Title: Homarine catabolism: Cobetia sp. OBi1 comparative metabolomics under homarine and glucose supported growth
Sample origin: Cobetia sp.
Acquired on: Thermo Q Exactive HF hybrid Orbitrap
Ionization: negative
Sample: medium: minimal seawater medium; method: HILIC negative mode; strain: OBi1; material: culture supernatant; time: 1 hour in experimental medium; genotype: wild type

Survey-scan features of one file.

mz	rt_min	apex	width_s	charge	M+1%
111.056	3.06	3.3e5	5	-	-
148.051	3.06	3.3e5	8	-	-
82.029	3.06	3.1e5	13	-	-
138.067	3.06	2.9e5	6	-	-
150.067	3.06	2.8e5	8	-	-
131.036	3.06	2.7e5	5	-	-
159.067	3.06	2.7e5	6	-	-
157.051	3.06	2.6e5	6	-	-
147.067	3.06	2.6e5	5	-	-
124.051	3.06	2.6e5	4	-	-
134.035	3.06	2.6e5	6	-	-
186.078	3.06	2.5e5	5	-	-
130.040	3.06	2.5e5	8	-	-
66.009	3.06	2.4e5	11	-	-
171.067	3.06	2.2e5	10	-	-
107.024	3.06	1.9e5	9	-	-
96.056	3.06	1.8e5	5	-	-
149.046	3.06	1.7e5	6	-	-
177.078	3.06	1.7e5	15	-	-
173.083	3.06	1.6e5	7	-	-
175.062	3.06	1.6e5	8	-	-
189.078	3.06	1.5e5	10	-	-
134.072	3.06	1.5e5	6	-	-
108.056	3.06	1.3e5	9	-	-
146.072	3.06	1.3e5	7	-	-
121.040	3.06	1.3e5	6	-	-
161.083	3.06	1.1e5	10	-	-
135.067	3.06	9.5e4	8	-	-
161.046	3.06	9.5e4	13	-	-
116.025	3.06	9.1e4	11	-	-
162.078	3.06	8.4e4	7	-	-
225.089	3.06	8.1e4	13	-	-
133.040	3.06	7.1e4	14	-	-
165.078	3.06	6.8e4	16	-	-
110.024	3.06	6.4e4	10	-	-
127.051	3.06	6.1e4	6	-	-
127.076	3.06	5.9e4	9	-	-
186.113	3.07	1.5e5	25	-	-
155.946	3.07	7.3e4	18	-	-
128.054	3.09	1.3e5	14	-	-
